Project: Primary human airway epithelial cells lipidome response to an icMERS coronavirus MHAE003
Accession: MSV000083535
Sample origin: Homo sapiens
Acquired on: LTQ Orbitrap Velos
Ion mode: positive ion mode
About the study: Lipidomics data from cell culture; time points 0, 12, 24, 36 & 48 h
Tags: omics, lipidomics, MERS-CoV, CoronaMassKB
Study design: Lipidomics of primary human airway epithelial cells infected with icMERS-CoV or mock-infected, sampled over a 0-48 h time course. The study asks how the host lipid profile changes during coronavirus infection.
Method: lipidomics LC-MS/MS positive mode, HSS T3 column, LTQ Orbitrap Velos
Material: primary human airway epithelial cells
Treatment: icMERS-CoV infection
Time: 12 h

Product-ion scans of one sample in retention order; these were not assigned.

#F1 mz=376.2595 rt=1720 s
110.1071,1851
135.0566,419
165.2082,363
207.1745,1070
250.3015,616
291.3080,479
292.3148,762
293.3121,2761
320.3998,718
331.3767,899
332.4141,663
334.4130,689
358.4395,10000

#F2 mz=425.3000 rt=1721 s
140.1435,4087
141.1469,2085
177.1277,217
217.1586,163
325.2344,137
341.2477,676
369.2439,539
397.3112,180
425.3052,10000

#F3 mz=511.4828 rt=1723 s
301.2926,340
323.3861,418
353.3942,384
371.4554,440
384.4403,583
385.3291,1640
391.4767,564
409.6668,593
423.6658,367
426.6583,677
427.4691,2289
447.4791,579
448.6624,915
450.8803,756
451.6862,846
452.8369,807
453.6832,1826
454.7188,1469
455.4628,3031
458.7974,356
465.6708,1155
475.4905,1074
476.4397,480
479.5331,1866
481.5493,395
493.5841,10000
494.5284,3756
503.2693,322

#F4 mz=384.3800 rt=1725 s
97.0957,463
103.0898,1740
109.1289,424
127.1685,392
137.1252,398
175.1974,1151
266.2837,378
267.3336,393
303.3276,406
327.3405,1154
328.3335,3083
329.3524,361
337.4053,1653
342.7254,398
348.4002,944
365.8189,953
367.4165,10000

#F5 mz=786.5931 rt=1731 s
133.0860,1036
184.0734,3174
311.2947,10000

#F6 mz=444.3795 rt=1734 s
223.2190,406
224.2652,413
318.3867,671
384.4067,1031
387.3003,2350
388.3075,10000
388.9545,455
399.4461,651
400.3123,303
409.4787,420
425.5111,386
426.5153,7236
427.4195,2333

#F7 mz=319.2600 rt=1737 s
149.1764,3977
150.1780,408
161.1234,1598
163.1917,5015
167.1037,577
175.2061,5005
191.2275,3411
203.2582,10000
206.2144,379
207.2532,1672
218.0498,595
234.2349,449
302.2581,699
302.9216,419

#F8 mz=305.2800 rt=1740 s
71.1000,766
123.0863,2439
125.1567,1865
133.1049,950
135.1554,8027
147.1920,668
151.1641,2502
161.1712,10000
165.2107,3508
166.0544,635
175.1753,5737
179.2094,3247
181.1401,627
189.2268,1967
206.1487,627
208.2177,764
217.2660,1948
286.1688,468

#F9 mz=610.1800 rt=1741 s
140.1434,412
149.0450,2124
167.0555,896
221.0842,3252
225.0429,385
239.0950,2101
281.0515,1573
285.0099,5098
297.2791,337
299.0621,2964
344.9767,922
355.0702,10000
400.9847,1323
415.0366,967
418.9956,1111

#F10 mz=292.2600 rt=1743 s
95.0858,128
98.0465,56
106.9095,67
109.1012,138
123.1168,204
137.1330,99
138.1360,85
140.1439,91
153.1286,63
156.0654,72
156.9928,57
165.1235,82
193.1699,138
195.2012,65
211.0724,55
235.2172,137
244.7435,66
260.2384,202
274.2481,80
281.1454,55
292.2611,10000

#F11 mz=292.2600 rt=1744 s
109.0881,1116
123.0603,2108
136.1547,1532
138.1763,5063
140.0306,1708
149.1820,2302
151.1636,2473
163.1773,1087
178.2285,2205
179.0128,861
180.1887,10000
191.1436,899
204.1773,989
205.0300,806
231.1986,1652
233.1901,963
239.1615,698
246.2341,755

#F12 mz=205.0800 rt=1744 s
96.9662,363
121.9502,542
135.1349,7969
135.9690,1985
143.0542,437
148.1013,1013
149.1174,10000
149.8691,569
159.1470,419
161.8304,373
163.1019,5176
195.1864,636
